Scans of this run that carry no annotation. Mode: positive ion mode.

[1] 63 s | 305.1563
[114.0901, 99]
[133.0636, 165]
[142.0691, 237]
[151.0749, 1000]
[152.0377, 157]
[152.0735, 57]
[153.0712, 28]
[160.0811, 226]
[162.0752, 42]
[170.0484, 276]
[171.0520, 35]
[188.0586, 159]
[190.1079, 44]
[192.1181, 34]
[199.1124, 329]
[200.1199, 59]
[206.0661, 39]
[265.1193, 77]
[269.1447, 29]
[283.1342, 49]
[284.1394, 30]
[305.1557, 248]

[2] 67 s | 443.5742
[142.0167, 179]
[170.0233, 434]
[171.0266, 147]
[187.1088, 132]
[188.0598, 280]
[198.0158, 138]
[214.0155, 275]
[215.0304, 247]
[216.0157, 133]
[232.0265, 206]
[233.0361, 219]
[281.0935, 272]
[282.0947, 614]
[283.0961, 408]
[285.0901, 208]
[286.9425, 141]
[299.1040, 1000]
[300.1059, 931]
[301.1085, 476]
[328.1009, 145]
[330.9453, 134]
[348.9591, 148]

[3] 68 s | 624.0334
[331.9526, 22]
[393.9679, 35]
[413.9745, 24]
[415.9699, 24]
[455.9859, 28]
[475.9919, 37]
[477.9886, 50]
[540.0042, 111]
[558.0146, 43]
[622.0285, 1000]
[624.0314, 23]

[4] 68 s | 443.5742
[170.0252, 354]
[171.0262, 158]
[172.0439, 154]
[188.0342, 181]
[190.0589, 164]
[214.0149, 542]
[215.0302, 366]
[232.0249, 366]
[233.0283, 340]
[251.0562, 273]
[281.0913, 376]
[282.0964, 472]
[282.1410, 163]
[283.0949, 435]
[285.0876, 147]
[299.1035, 833]
[300.1055, 1000]
[301.1039, 679]
[302.1108, 147]
[328.1046, 184]
[329.1009, 170]
[375.0313, 149]

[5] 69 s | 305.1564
[96.0810, 73]
[114.0904, 120]
[115.0941, 48]
[133.0635, 91]
[142.0694, 214]
[143.0693, 57]
[151.0750, 1000]
[152.0382, 167]
[153.0413, 56]
[153.0690, 103]
[160.0807, 359]
[161.0807, 68]
[170.0478, 278]
[171.0486, 60]
[188.0579, 191]
[190.1079, 123]
[199.1112, 310]
[200.1126, 75]
[201.1077, 49]
[206.0712, 68]
[283.1318, 83]
[305.1553, 209]

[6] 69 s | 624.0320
[393.9699, 38]
[413.9762, 22]
[415.9711, 26]
[455.9851, 27]
[475.9922, 32]
[477.9879, 54]
[540.0046, 123]
[558.0133, 45]
[622.0288, 1000]
[624.0310, 24]

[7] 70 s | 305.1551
[114.0894, 128]
[133.0644, 170]
[142.0712, 158]
[143.0741, 104]
[147.1157, 52]
[151.0748, 1000]
[152.0388, 99]
[152.0727, 116]
[153.0724, 124]
[153.1738, 59]
[160.0810, 419]
[170.0472, 222]
[171.0529, 56]
[172.0439, 71]
[188.0592, 163]
[190.0522, 52]
[190.1064, 137]
[199.1118, 500]
[201.1098, 56]
[206.0691, 100]
[265.1191, 77]
[305.1554, 371]

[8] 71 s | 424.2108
[152.0378, 62]
[170.0479, 94]
[188.0584, 45]
[198.0428, 1000]
[198.0867, 21]
[199.0458, 71]
[200.0434, 29]
[206.0689, 30]
[216.0538, 853]
[217.0569, 107]
[218.0572, 30]
[234.0639, 399]
[235.0657, 22]
[265.1166, 25]
[295.1868, 22]
[309.1065, 24]
[311.1257, 240]
[312.1290, 65]
[313.2019, 34]
[329.1342, 113]
[331.2148, 26]

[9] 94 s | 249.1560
[60.9906, 91]
[109.1022, 113]
[120.0777, 91]
[126.9818, 92]
[130.0872, 80]
[135.0788, 77]
[135.8654, 96]
[136.0732, 1000]
[137.0729, 181]
[138.9457, 96]
[155.0827, 102]
[159.0786, 110]
[166.0964, 80]
[166.9737, 86]
[166.9968, 82]
[170.1272, 79]
[171.9808, 107]
[176.9323, 91]
[180.9259, 96]
[193.0609, 102]
[200.9280, 82]
[209.9360, 79]

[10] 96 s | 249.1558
[104.0504, 110]
[106.0715, 71]
[107.0461, 96]
[113.9669, 83]
[115.9593, 261]
[136.0728, 1000]
[137.0790, 86]
[145.0278, 82]
[154.0867, 87]
[154.1114, 72]
[155.0951, 86]
[158.0924, 86]
[164.1170, 113]
[164.9610, 87]
[167.0379, 71]
[183.0066, 102]
[183.0308, 79]
[184.9451, 70]
[190.0978, 70]
[192.0651, 83]
[213.0145, 76]
[220.1078, 71]

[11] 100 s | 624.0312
[393.9690, 28]
[413.9758, 23]
[455.9846, 24]
[475.9921, 26]
[477.9873, 49]
[540.0042, 125]
[558.0143, 36]
[622.0287, 1000]
[624.0308, 24]

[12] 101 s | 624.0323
[393.9691, 30]
[413.9739, 21]
[415.9706, 24]
[455.9864, 22]
[475.9915, 35]
[477.9875, 45]
[540.0048, 127]
[558.0142, 41]
[622.0286, 1000]
[624.0314, 21]

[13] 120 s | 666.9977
[158.0950, 98]
[182.0830, 96]
[204.9717, 95]
[212.9190, 96]
[307.0200, 91]
[341.2343, 83]
[383.1470, 91]
[393.9649, 98]
[394.9598, 80]
[398.2533, 80]
[419.1886, 85]
[453.1400, 96]
[483.0906, 79]
[511.2227, 83]
[539.9985, 128]
[551.1408, 80]
[558.0103, 130]
[582.0091, 124]
[584.1853, 95]
[602.0037, 96]
[622.0246, 1000]
[623.0269, 164]

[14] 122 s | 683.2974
[141.0635, 237]
[166.0886, 277]
[198.0885, 448]
[202.0822, 211]
[210.0849, 173]
[216.0946, 275]
[225.0950, 171]
[235.1104, 161]
[253.1154, 398]
[267.1071, 163]
[269.1219, 169]
[312.1225, 199]
[326.1463, 165]
[356.1521, 260]
[379.1556, 247]
[397.1674, 186]
[413.1739, 226]
[500.2070, 309]
[622.0253, 1000]
[623.0320, 169]
[665.2849, 195]
[683.2917, 472]

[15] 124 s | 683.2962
[159.0743, 357]
[198.0860, 897]
[216.0940, 792]
[232.0946, 323]
[253.1188, 499]
[259.1383, 335]
[303.1288, 320]
[315.1336, 291]
[324.1231, 337]
[329.1418, 291]
[346.1709, 337]
[360.1537, 594]
[374.1649, 374]
[397.1695, 315]
[398.1724, 396]
[500.2052, 320]
[501.2142, 352]
[508.2025, 298]
[518.2202, 337]
[622.0217, 1000]
[665.2967, 430]
[683.3010, 680]

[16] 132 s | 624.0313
[331.9518, 22]
[393.9691, 33]
[455.9858, 23]
[475.9914, 23]
[477.9879, 44]
[540.0041, 104]
[558.0143, 33]
[622.0284, 1000]
[624.0302, 24]

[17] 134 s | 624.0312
[393.9681, 33]
[455.9854, 24]
[475.9914, 26]
[477.9879, 49]
[540.0040, 115]
[558.0144, 37]
[622.0284, 1000]
[624.0325, 24]

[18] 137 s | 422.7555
[110.0737, 557]
[112.0877, 365]
[113.0698, 362]
[120.0831, 464]
[121.0806, 375]
[129.1023, 693]
[130.0842, 489]
[147.1134, 381]
[175.1168, 347]
[187.1054, 350]
[190.0861, 344]
[196.1407, 446]
[211.1547, 774]
[214.1212, 375]
[226.1488, 424]
[244.1649, 1000]
[256.1750, 628]
[313.1962, 591]
[329.2308, 811]
[357.2278, 681]
[358.2272, 440]
[361.0916, 375]

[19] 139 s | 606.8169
[101.0694, 64]
[112.0830, 67]
[129.0980, 720]
[187.1015, 1000]
[188.1055, 179]
[212.1318, 99]
[213.0788, 71]
[226.1478, 80]
[227.1033, 67]
[230.1421, 262]
[231.1395, 63]
[255.0959, 143]
[272.1255, 116]
[341.1492, 80]
[342.6584, 61]
[369.1423, 65]
[440.7234, 68]
[454.2242, 79]
[499.2448, 81]
[500.2553, 74]
[599.3060, 106]
[606.8132, 112]

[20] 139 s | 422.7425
[110.0676, 368]
[129.0986, 707]
[130.0810, 402]
[136.0700, 396]
[147.1080, 639]
[157.1018, 279]
[169.1267, 260]
[179.0391, 260]
[187.1354, 343]
[197.1225, 380]
[211.1492, 556]
[228.1718, 362]
[239.1431, 244]
[244.1585, 899]
[256.1698, 373]
[312.1929, 282]
[313.1906, 258]
[329.2195, 519]
[340.1892, 409]
[357.2119, 1000]
[358.2157, 240]
[398.2756, 428]

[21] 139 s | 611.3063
[129.0978, 1000]
[130.0837, 158]
[136.0702, 299]
[143.1101, 179]
[147.1070, 332]
[155.1120, 715]
[157.1278, 160]
[183.1033, 247]
[185.1228, 351]
[187.1039, 229]
[258.1313, 392]
[269.1408, 171]
[276.1485, 318]
[295.2081, 204]
[313.2093, 211]
[336.1092, 220]
[375.2130, 357]
[384.2423, 260]
[393.1214, 202]
[464.1589, 192]
[535.1932, 223]
[611.3046, 454]

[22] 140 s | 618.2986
[129.0932, 240]
[226.1392, 117]
[228.1191, 200]
[230.0978, 397]
[231.0815, 348]
[248.1070, 399]
[254.1315, 899]
[255.1342, 165]
[258.1265, 108]
[272.1416, 427]
[336.0953, 120]
[343.2097, 125]
[371.2034, 242]
[393.9431, 245]
[413.9467, 135]
[415.9424, 133]
[455.9548, 144]
[475.9609, 205]
[477.9565, 380]
[539.9686, 1000]
[557.9776, 263]
[618.2954, 162]

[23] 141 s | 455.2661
[110.0641, 355]
[119.0421, 219]
[129.0918, 510]
[136.0669, 1000]
[141.0933, 240]
[143.0735, 185]
[155.1087, 211]
[156.0648, 226]
[157.1238, 164]
[169.0883, 177]
[175.1061, 278]
[183.1342, 191]
[187.0919, 199]
[201.1111, 160]
[209.0859, 295]
[215.1234, 208]
[221.0737, 161]
[240.1172, 225]
[304.1349, 267]
[323.1258, 164]
[336.0981, 177]
[341.1560, 232]

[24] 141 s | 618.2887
[185.1476, 206]
[213.0670, 141]
[226.1336, 96]
[228.1125, 187]
[230.0924, 361]
[231.0769, 299]
[248.1005, 244]
[254.1266, 1000]
[255.1290, 131]
[272.1360, 417]
[273.1391, 80]
[331.9238, 130]
[343.2015, 99]
[371.1940, 214]
[393.9334, 177]
[413.9388, 141]
[415.9337, 102]
[455.9442, 167]
[475.9498, 244]
[477.9449, 271]
[539.9567, 788]
[557.9664, 273]

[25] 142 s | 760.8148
[141.0892, 89]
[169.0819, 288]
[213.0672, 236]
[240.1122, 452]
[241.0593, 222]
[259.0688, 145]
[311.1439, 105]
[316.0841, 86]
[324.0889, 105]
[342.0978, 1000]
[343.1007, 162]
[360.1071, 246]
[408.1869, 135]
[413.1277, 574]
[414.1299, 129]
[431.1366, 222]
[444.2038, 196]
[541.2485, 271]
[542.2516, 88]
[545.7483, 181]
[546.2513, 85]
[612.2779, 223]

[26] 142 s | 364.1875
[102.0447, 176]
[120.0712, 355]
[127.0764, 187]
[129.0898, 529]
[130.0750, 405]
[130.0930, 300]
[136.0626, 185]
[140.0674, 185]
[147.0984, 500]
[155.0663, 1000]
[157.0850, 289]
[159.0623, 260]
[169.0823, 165]
[187.0574, 235]
[195.0918, 181]
[200.1259, 166]
[215.1208, 326]
[218.1285, 250]
[229.1173, 185]
[256.1038, 177]
[284.0985, 789]
[300.1257, 208]

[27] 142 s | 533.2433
[145.0473, 352]
[155.1035, 93]
[169.0830, 119]
[173.1128, 1000]
[174.1150, 108]
[187.0899, 189]
[201.1048, 586]
[203.1206, 127]
[213.1038, 162]
[216.1138, 147]
[226.0977, 334]
[244.1072, 604]
[264.1109, 108]
[268.1054, 110]
[290.1436, 131]
[309.1275, 96]
[312.1614, 122]
[313.1211, 603]
[314.1241, 107]
[331.1295, 423]
[398.2007, 123]
[426.1944, 109]

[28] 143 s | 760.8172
[141.0902, 139]
[169.0826, 443]
[213.0683, 239]
[240.1129, 544]
[241.0600, 236]
[241.1156, 110]
[259.0703, 198]
[298.1133, 112]
[311.1430, 101]
[324.0880, 109]
[337.1590, 125]
[342.0993, 1000]
[343.1020, 199]
[360.1087, 241]
[408.1883, 172]
[413.1302, 487]
[414.1333, 116]
[431.1398, 189]
[444.2058, 258]
[541.2515, 158]
[545.7500, 151]
[612.2816, 209]

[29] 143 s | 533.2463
[145.0477, 180]
[169.0822, 105]
[173.1134, 1000]
[174.1162, 85]
[187.0908, 207]
[201.1054, 501]
[203.1204, 141]
[213.1040, 151]
[216.1160, 120]
[226.0974, 187]
[244.1071, 423]
[264.1124, 75]
[290.1457, 165]
[312.1645, 111]
[313.1221, 438]
[314.1242, 89]
[327.1363, 102]
[331.1317, 370]
[398.2037, 139]
[416.2115, 161]
[426.1989, 143]
[444.2060, 77]

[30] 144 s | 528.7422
[129.0915, 1000]
[155.0674, 146]
[171.0973, 160]
[173.1122, 273]
[183.0972, 146]
[185.0381, 321]
[186.0721, 226]
[187.0916, 755]
[201.1067, 230]
[202.0647, 339]
[212.1197, 146]
[213.0321, 169]
[226.0980, 200]
[228.1145, 178]
[230.0576, 861]
[230.1299, 329]
[244.1062, 330]
[298.1125, 222]
[299.1444, 172]
[313.1238, 172]
[331.1284, 246]
[343.1292, 170]

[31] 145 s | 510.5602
[102.0508, 242]
[110.0666, 887]
[119.0436, 178]
[136.0699, 1000]
[158.0851, 167]
[173.0840, 154]
[175.1109, 438]
[181.0997, 212]
[201.0774, 207]
[209.0930, 317]
[248.1017, 189]
[266.1124, 286]
[269.1133, 132]
[287.1214, 164]
[304.1469, 189]
[337.1837, 211]
[365.1740, 179]
[408.2163, 132]
[417.2263, 232]
[488.2595, 416]
[489.2593, 153]
[493.2300, 132]

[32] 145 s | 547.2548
[129.0956, 199]
[130.0819, 129]
[136.0698, 502]
[147.1062, 192]
[148.0777, 128]
[155.0737, 147]
[157.1259, 1000]
[169.0896, 173]
[185.1205, 831]
[186.1209, 156]
[187.0994, 219]
[193.0889, 124]
[198.0756, 136]
[240.1226, 198]
[256.1546, 188]
[258.1336, 260]
[272.1414, 129]
[276.1431, 186]
[278.1045, 187]
[279.0877, 156]
[375.2018, 156]
[393.1205, 283]

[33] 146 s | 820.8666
[129.0955, 175]
[130.0458, 271]
[169.0882, 240]
[186.0880, 157]
[213.0777, 192]
[269.1131, 170]
[276.1407, 301]
[298.1247, 179]
[324.1047, 166]
[339.1148, 204]
[342.1140, 1000]
[343.1159, 234]
[360.1230, 287]
[399.1708, 182]
[413.1490, 443]
[431.1613, 176]
[472.2539, 346]
[473.2552, 208]
[571.2443, 193]
[605.7949, 259]
[640.3356, 243]
[641.3308, 222]

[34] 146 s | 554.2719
[129.0983, 141]
[130.0822, 77]
[136.0720, 384]
[143.0769, 273]
[147.1094, 117]
[157.1287, 1000]
[158.1321, 105]
[185.1229, 821]
[186.1247, 112]
[187.1012, 128]
[193.0914, 240]
[214.1118, 103]
[215.0983, 76]
[221.0858, 121]
[256.1574, 249]
[258.1368, 186]
[271.1327, 78]
[276.1464, 92]
[279.0888, 149]
[336.1088, 259]
[407.1441, 172]
[478.2177, 74]

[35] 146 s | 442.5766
[129.0986, 1000]
[141.0984, 299]
[143.0416, 289]
[143.1144, 343]
[155.1130, 211]
[157.1295, 221]
[158.0881, 327]
[168.0718, 286]
[169.0922, 657]
[175.1134, 541]
[185.0500, 574]
[195.0333, 239]
[202.0759, 187]
[213.0443, 208]
[230.0699, 358]
[230.1424, 272]
[238.1108, 215]
[271.1683, 301]
[282.1705, 201]
[298.1308, 300]
[359.2290, 322]
[439.2533, 273]

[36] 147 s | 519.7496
[101.0697, 118]
[113.0683, 147]
[120.0776, 291]
[129.0988, 1000]
[130.1002, 97]
[131.0782, 225]
[133.0559, 153]
[141.0624, 656]
[153.0606, 177]
[159.0716, 311]
[198.0814, 695]
[214.0756, 130]
[216.0902, 299]
[232.0857, 163]
[241.1212, 89]
[246.1364, 100]
[259.1328, 92]
[267.0983, 116]
[276.1626, 166]
[285.1093, 89]
[333.1448, 121]
[374.2276, 158]

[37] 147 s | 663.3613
[129.0987, 193]
[130.0472, 108]
[157.1277, 99]
[169.0921, 103]
[171.1090, 138]
[175.1142, 108]
[185.0500, 179]
[186.0791, 99]
[202.0778, 203]
[212.0597, 138]
[230.0692, 1000]
[230.1438, 155]
[231.0705, 111]
[249.1198, 99]
[298.1305, 112]
[299.1620, 115]
[315.1541, 118]
[343.1515, 271]
[439.2539, 119]
[456.2795, 296]
[584.3721, 123]
[663.3641, 242]

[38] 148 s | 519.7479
[102.0504, 217]
[110.0664, 210]
[129.0985, 1000]
[130.1008, 180]
[131.0786, 234]
[136.0732, 189]
[141.0615, 424]
[141.0958, 180]
[147.0708, 160]
[155.0765, 157]
[159.0702, 305]
[198.0802, 461]
[216.0914, 184]
[217.0758, 408]
[226.1445, 171]
[240.1228, 189]
[254.1432, 172]
[255.1370, 170]
[272.1629, 153]
[330.1171, 160]
[497.3054, 232]
[498.3105, 171]

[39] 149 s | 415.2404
[110.0682, 721]
[117.1006, 245]
[120.0762, 425]
[129.0979, 1000]
[130.0823, 266]
[133.0821, 512]
[139.0069, 236]
[159.0872, 261]
[159.1076, 325]
[167.0783, 242]
[169.1272, 478]
[171.1084, 259]
[171.1461, 291]
[175.1129, 433]
[177.1060, 489]
[182.0778, 240]
[184.0667, 247]
[185.0859, 305]
[197.1188, 227]
[199.1740, 492]
[240.1249, 334]
[258.1382, 259]

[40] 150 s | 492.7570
[102.0527, 260]
[129.0988, 685]
[132.0980, 342]
[147.1083, 191]
[155.0761, 221]
[171.0706, 259]
[187.1009, 203]
[189.0812, 520]
[197.1224, 388]
[199.0648, 214]
[217.0757, 486]
[243.1261, 367]
[244.1576, 1000]
[252.1253, 247]
[266.1410, 184]
[283.1296, 184]
[301.1438, 198]
[344.1815, 563]
[370.1604, 185]
[396.2106, 214]
[414.2225, 269]
[441.2314, 373]

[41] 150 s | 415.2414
[110.0675, 697]
[112.0840, 358]
[120.0776, 380]
[129.0977, 625]
[130.0465, 373]
[130.0833, 776]
[133.0817, 661]
[147.1083, 804]
[155.0760, 629]
[157.0927, 439]
[158.0877, 648]
[173.1221, 925]
[175.1124, 770]
[181.0940, 454]
[185.0861, 833]
[185.1585, 433]
[199.1753, 1000]
[209.0922, 377]
[213.0825, 365]
[231.1171, 392]
[242.1054, 358]
[271.1744, 427]

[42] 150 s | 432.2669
[102.0526, 186]
[104.0495, 368]
[110.0681, 407]
[115.0478, 170]
[129.0991, 505]
[133.0825, 1000]
[136.0724, 185]
[147.1085, 166]
[173.1223, 204]
[174.1260, 226]
[175.0912, 190]
[175.1120, 222]
[177.1069, 449]
[197.1200, 190]
[199.1004, 283]
[200.1290, 200]
[201.1167, 262]
[203.1039, 170]
[209.0881, 185]
[215.1282, 215]
[231.1147, 274]
[415.2426, 310]

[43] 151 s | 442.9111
[129.0979, 371]
[130.0808, 176]
[147.1077, 169]
[169.0910, 103]
[169.1284, 119]
[181.1273, 141]
[182.1221, 118]
[189.0809, 415]
[197.1210, 116]
[215.1312, 122]
[217.0741, 689]
[221.1171, 112]
[230.1416, 108]
[242.1047, 156]
[248.1523, 288]
[316.1867, 132]
[327.1535, 97]
[330.1546, 232]
[344.1801, 1000]
[345.1847, 157]
[386.1641, 155]
[441.2292, 333]

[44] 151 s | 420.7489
[127.0819, 197]
[129.0974, 157]
[130.0821, 134]
[147.1078, 252]
[155.0766, 738]
[159.0710, 58]
[187.0646, 150]
[197.1206, 70]
[199.1735, 456]
[200.1318, 72]
[215.1309, 70]
[218.1423, 268]
[227.1675, 77]
[243.1249, 64]
[256.1203, 193]
[284.1145, 1000]
[285.1170, 157]
[300.1446, 159]
[307.6675, 158]
[331.2219, 93]
[369.2001, 176]
[397.1938, 234]

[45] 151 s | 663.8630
[129.0982, 1000]
[143.1125, 132]
[147.1082, 375]
[155.0753, 148]
[182.1209, 137]
[200.1331, 228]
[212.1322, 124]
[215.1300, 201]
[230.1433, 140]
[242.1059, 157]
[248.1526, 570]
[284.1499, 131]
[287.1634, 122]
[294.1711, 145]
[313.1380, 136]
[361.2331, 147]
[381.1981, 126]
[383.1818, 201]
[400.2107, 121]
[474.3115, 147]
[637.3420, 148]
[663.8619, 718]

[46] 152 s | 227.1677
[54.9037, 85]
[96.0777, 87]
[105.0635, 87]
[110.0649, 144]
[113.9597, 147]
[114.0874, 1000]
[119.0848, 105]
[123.0776, 181]
[124.9991, 126]
[138.0597, 81]
[139.0048, 105]
[144.1034, 91]
[145.1025, 91]
[145.9244, 135]
[147.1087, 91]
[148.1109, 97]
[151.9748, 88]
[166.1273, 112]
[169.0221, 94]
[173.1088, 81]
[174.1513, 108]
[183.1034, 85]

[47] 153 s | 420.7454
[102.0504, 71]
[127.0819, 234]
[129.0963, 203]
[130.0810, 189]
[147.1063, 290]
[155.0749, 864]
[156.0771, 66]
[159.0699, 96]
[187.0628, 249]
[197.1201, 62]
[199.1718, 469]
[215.1294, 106]
[218.1397, 397]
[227.1642, 66]
[256.1180, 242]
[284.1115, 1000]
[285.1151, 145]
[300.1413, 207]
[307.6646, 156]
[331.2195, 110]
[369.1967, 115]
[397.1903, 193]

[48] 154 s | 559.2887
[101.0675, 142]
[141.0969, 40]
[156.0973, 68]
[183.1060, 52]
[196.1370, 86]
[197.1204, 153]
[201.1163, 1000]
[202.1193, 123]
[203.1289, 31]
[214.1464, 121]
[224.1313, 37]
[225.1156, 71]
[229.1101, 300]
[230.1113, 39]
[242.1418, 73]
[246.1352, 113]
[270.1353, 37]
[313.1747, 165]
[331.1834, 51]
[357.1634, 291]
[358.1648, 35]
[470.2440, 35]

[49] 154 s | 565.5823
[102.0519, 201]
[120.0756, 247]
[129.0983, 1000]
[130.0818, 178]
[130.1011, 122]
[147.1080, 135]
[185.0865, 152]
[197.1217, 106]
[201.0782, 158]
[209.0866, 147]
[213.0788, 413]
[215.1305, 329]
[226.1101, 355]
[227.0566, 92]
[240.1246, 357]
[244.1202, 219]
[262.1290, 239]
[344.1148, 177]
[391.1873, 88]
[405.1952, 93]
[409.1931, 258]
[537.2810, 94]

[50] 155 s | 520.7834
[110.0684, 576]
[120.0764, 301]
[126.0515, 264]
[127.0823, 1000]
[129.0976, 669]
[133.0808, 885]
[136.0702, 344]
[155.0757, 740]
[169.1269, 363]
[177.1054, 717]
[189.0807, 314]
[196.1351, 266]
[197.1209, 380]
[201.1162, 385]
[217.0733, 522]
[221.1297, 280]
[242.1399, 327]
[248.1499, 399]
[284.1473, 332]
[330.1510, 286]
[413.1869, 526]
[498.2769, 324]

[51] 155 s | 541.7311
[110.0667, 263]
[120.0767, 233]
[129.0979, 234]
[132.0943, 230]
[136.0711, 555]
[138.0610, 219]
[158.0853, 226]
[169.0907, 624]
[169.1298, 200]
[171.1071, 227]
[173.0834, 219]
[173.1223, 300]
[185.1579, 277]
[192.0678, 359]
[199.1725, 214]
[209.0942, 1000]
[212.0961, 200]
[213.1478, 212]
[238.1070, 249]
[296.1413, 206]
[308.1567, 374]
[538.2044, 374]

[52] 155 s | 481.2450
[110.0687, 54]
[118.0812, 48]
[120.0760, 50]
[129.0980, 138]
[130.0473, 40]
[136.0706, 1000]
[137.0725, 87]
[143.1113, 39]
[155.0747, 40]
[169.0889, 61]
[171.1063, 49]
[173.1223, 590]
[174.1245, 113]
[186.1150, 46]
[201.1165, 163]
[214.1104, 53]
[223.1514, 46]
[227.1052, 48]
[249.1494, 61]
[280.1280, 42]
[281.1385, 198]
[481.2450, 77]

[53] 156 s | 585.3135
[129.0988, 470]
[141.0983, 104]
[143.0404, 78]
[169.0921, 215]
[185.0502, 240]
[186.0813, 85]
[195.0341, 116]
[202.0763, 310]
[212.0601, 111]
[212.1323, 116]
[213.0441, 183]
[230.0702, 1000]
[230.1430, 383]
[231.0726, 98]
[242.1424, 66]
[298.1295, 167]
[299.1619, 137]
[300.1820, 416]
[315.1553, 67]
[343.1503, 110]
[428.2721, 86]
[529.3174, 76]

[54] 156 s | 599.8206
[127.0829, 702]
[141.0615, 342]
[147.1084, 419]
[155.0769, 705]
[169.1274, 413]
[197.1224, 296]
[198.0809, 454]
[217.0754, 290]
[230.1422, 239]
[240.0898, 273]
[248.1528, 873]
[252.1260, 260]
[284.1519, 316]
[330.1562, 364]
[361.2320, 259]
[413.1895, 550]
[443.7499, 248]
[474.3132, 243]
[492.2774, 1000]
[492.7778, 716]
[493.2785, 258]
[526.2711, 530]

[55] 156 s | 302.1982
[110.0698, 63]
[112.9869, 50]
[125.1019, 70]
[132.0981, 926]
[132.1323, 38]
[133.1027, 128]
[143.1142, 1000]
[144.1148, 132]
[157.0995, 39]
[171.1080, 399]
[172.1091, 82]
[178.0029, 39]
[179.0103, 42]
[181.1219, 38]
[183.0450, 39]
[189.1180, 539]
[190.1223, 90]
[209.0791, 39]
[215.0544, 40]
[255.1526, 38]
[273.0629, 38]
[295.1069, 42]

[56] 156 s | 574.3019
[144.0721, 278]
[172.0662, 1000]
[173.1228, 359]
[201.1176, 353]
[203.1328, 128]
[215.1320, 225]
[226.1127, 151]
[240.1272, 286]
[241.1296, 90]
[243.1279, 353]
[257.1539, 232]
[258.1366, 111]
[267.1358, 120]
[268.1207, 285]
[285.1469, 674]
[286.1490, 192]
[290.1616, 98]
[313.1486, 88]
[337.1386, 158]
[354.1660, 340]
[355.1530, 128]
[372.1782, 182]

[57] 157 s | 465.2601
[101.0689, 225]
[102.0546, 255]
[120.0771, 276]
[129.0618, 312]
[140.0663, 278]
[167.0755, 199]
[170.1123, 215]
[171.1077, 228]
[173.0863, 356]
[175.1142, 220]
[197.1220, 931]
[201.1172, 207]
[215.1321, 1000]
[230.1068, 312]
[239.1439, 220]
[271.1688, 562]
[283.1307, 246]
[288.1946, 370]
[345.2129, 347]
[387.2607, 437]
[446.2581, 420]
[458.2945, 558]

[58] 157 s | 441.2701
[129.0961, 153]
[130.0789, 111]
[131.1102, 249]
[143.1104, 230]
[147.1047, 329]
[155.0729, 136]
[166.0774, 98]
[171.1030, 465]
[172.0998, 196]
[182.0821, 133]
[200.0921, 278]
[208.0845, 102]
[225.1101, 92]
[226.1423, 172]
[242.1368, 229]
[244.1520, 1000]
[245.1545, 161]
[281.1448, 140]
[284.1809, 327]
[299.1540, 337]
[313.1693, 121]
[357.2283, 137]

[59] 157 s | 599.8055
[120.0730, 448]
[127.0799, 780]
[129.0952, 725]
[155.0729, 976]
[169.1247, 412]
[197.1169, 531]
[199.0588, 427]
[199.1689, 546]
[215.1260, 434]
[217.0695, 1000]
[233.1365, 879]
[242.0999, 546]
[248.1466, 625]
[284.1440, 531]
[294.1649, 499]
[330.1459, 559]
[413.1783, 701]
[418.1964, 533]
[441.2201, 730]
[492.2636, 857]
[492.7673, 534]
[526.2587, 557]

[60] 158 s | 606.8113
[120.0734, 254]
[127.0790, 715]
[129.0967, 332]
[136.0677, 297]
[145.0901, 306]
[147.1041, 514]
[155.0733, 1000]
[159.0808, 252]
[169.1243, 546]
[197.1167, 356]
[201.1084, 296]
[212.0904, 462]
[215.1267, 436]
[233.1388, 332]
[248.1448, 574]
[284.1425, 253]
[330.1475, 376]
[413.1758, 262]
[425.2013, 307]
[492.2595, 625]
[526.2570, 253]
[527.2617, 248]

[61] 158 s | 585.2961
[110.0655, 506]
[120.0752, 346]
[129.0947, 1000]
[141.0950, 419]
[143.0713, 357]
[155.0727, 355]
[158.0821, 363]
[169.0885, 513]
[171.1014, 410]
[185.0470, 395]
[186.0750, 457]
[213.0755, 419]
[226.1042, 376]
[230.0640, 459]
[237.1193, 434]
[242.1397, 350]
[243.1202, 793]
[300.1753, 423]
[315.1542, 348]
[357.1528, 746]
[428.2272, 483]
[583.2606, 609]

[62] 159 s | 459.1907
[110.0623, 1000]
[119.0394, 118]
[120.0714, 575]
[129.0919, 258]
[136.0646, 833]
[147.1011, 187]
[166.0479, 302]
[174.0762, 129]
[192.0850, 155]
[195.0723, 157]
[200.0857, 140]
[207.1064, 211]
[212.0975, 186]
[213.1033, 121]
[225.0784, 134]
[235.0984, 554]
[237.1041, 532]
[246.1600, 121]
[257.1187, 159]
[283.1178, 140]
[285.1077, 197]
[400.1266, 137]

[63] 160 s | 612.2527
[110.0616, 386]
[120.0717, 274]
[129.0921, 197]
[136.0639, 259]
[147.1005, 149]
[166.0460, 124]
[169.1199, 105]
[173.1113, 130]
[187.0893, 109]
[192.0846, 124]
[207.1045, 171]
[229.1335, 107]
[235.0971, 353]
[236.1015, 94]
[237.1031, 1000]
[238.1090, 152]
[245.1066, 92]
[265.0969, 239]
[355.1444, 97]
[441.1620, 123]
[532.2540, 88]
[589.2781, 108]

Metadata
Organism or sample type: Homo sapiens
MS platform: maXis
Run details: method: organic extract, maXis; material: gastrointestinal mucosal biopsy or stool
Project: Human dataset
